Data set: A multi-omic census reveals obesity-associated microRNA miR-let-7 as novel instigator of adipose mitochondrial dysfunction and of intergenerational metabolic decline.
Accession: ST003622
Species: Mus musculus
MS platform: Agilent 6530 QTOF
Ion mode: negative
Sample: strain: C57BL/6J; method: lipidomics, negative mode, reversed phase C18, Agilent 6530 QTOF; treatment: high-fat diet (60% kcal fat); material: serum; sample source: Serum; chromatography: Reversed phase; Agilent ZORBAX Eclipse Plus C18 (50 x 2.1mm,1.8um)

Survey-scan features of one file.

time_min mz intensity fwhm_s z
0.16 121.034 1.4e3 12 -
0.16 455.109 1.4e3 9 -
0.17 306.028 1.4e3 9 -
0.18 291.202 1.3e3 11 -
0.19 500.175 1.2e3 9 -
0.22 335.035 1.2e3 10 -
0.22 423.144 1.5e3 4 -
0.22 430.158 1.4e3 10 -
0.22 134.868 1.3e3 13 -
0.23 209.005 1.1e3 5 -
0.24 421.160 2.3e3 9 -
0.26 301.008 1.2e3 5 -
0.26 253.034 1.1e3 5 -
0.26 441.254 1.1e3 10 -
0.27 283.267 1.8e3 4 -
0.27 221.015 1.5e3 7 -
0.27 234.979 1.3e3 8 -
0.30 1040.035 2.5e3 4 -
0.38 958.970 2.3e3 28 -
0.55 982.989 1.7e3 27 -
0.73 1200.780 2.3e3 10 -
0.75 1040.037 2.4e3 3 -
0.75 197.965 2.8e3 12 -
0.75 255.014 1.8e3 4 -
0.75 301.004 1.5e3 5 -
0.76 446.206 2.5e3 5 -
0.76 376.104 1.5e3 6 -
0.76 300.014 1.3e3 5 -
0.76 397.226 1.3e3 4 -
0.76 314.981 1.2e3 4 -
0.77 421.160 2.4e3 6 -
0.77 871.519 2.3e3 3 1
0.77 607.361 2.0e3 2 -
0.77 283.265 1.7e3 6 -
0.78 409.261 3.4e3 3 -
0.78 501.301 3.2e3 4 -
0.78 215.036 3.1e3 6 -
0.78 193.124 1.7e3 3 -
0.78 563.336 1.7e3 3 -
0.78 249.152 1.3e3 4 -
0.78 939.584 1.2e3 3 1
0.78 821.487 1.1e3 3 -
0.79 216.937 2.9e3 6 -
0.79 169.125 2.7e3 4 -
0.79 218.935 2.5e3 5 -
0.79 134.868 1.8e3 5 -
0.79 227.203 1.5e3 6 -
0.79 453.287 1.5e3 3 -
0.79 456.997 1.5e3 6 -
0.79 155.000 1.4e3 4 -
0.79 219.005 1.4e3 4 -
0.79 257.177 1.3e3 4 -
0.79 507.273 1.3e3 4 -
0.79 698.321 1.3e3 2 -
0.79 386.238 1.2e3 4 -
0.79 543.354 3.0e3 5 -
0.79 620.302 1.9e3 4 1
0.79 221.016 1.7e3 3 -
0.79 686.317 1.6e3 4 -
0.79 151.002 1.6e3 5 -
0.79 401.139 1.5e3 5 -
0.79 403.212 1.5e3 2 -
0.79 132.869 1.4e3 3 -
0.80 234.979 1.8e3 7 -
0.80 415.307 1.6e3 5 -
0.80 138.022 1.5e3 4 -
0.80 294.186 1.4e3 4 -
0.80 359.001 1.3e3 4 -
0.80 433.218 1.3e3 4 -
0.81 217.121 2.4e3 5 -
0.81 224.027 2.1e3 7 -
0.81 527.318 2.0e3 4 -
0.81 777.466 1.7e3 4 -
0.81 421.242 1.6e3 3 -
0.81 197.053 1.5e3 5 -
0.81 306.027 1.4e3 5 -
0.81 407.188 1.2e3 3 -
0.81 500.180 1.1e3 3 -
0.82 526.316 3.3e3 6 -
0.82 293.053 3.0e3 6 -
0.82 295.228 2.1e3 10 -
0.82 324.187 1.8e3 5 -
0.82 499.326 1.5e3 5 -
0.82 538.999 1.5e3 5 -
0.82 256.238 1.4e3 4 -
0.82 544.355 1.1e3 4 -
0.82 455.293 1.1e3 4 -
0.83 377.156 2.8e3 4 -
0.83 291.013 1.7e3 5 -
0.84 733.440 1.7e3 3 -
0.84 1214.180 1.6e3 6 -
0.85 1186.148 2.6e3 5 -
0.86 981.744 3.1e3 3 -
0.86 689.413 1.7e3 5 -
0.86 1226.217 1.4e3 5 -
0.87 1051.950 2.8e3 4 -
0.87 1077.986 1.4e3 6 -
0.88 600.335 3.1e3 9 -
0.88 698.410 1.9e3 5 -
0.88 1198.184 1.5e3 5 -
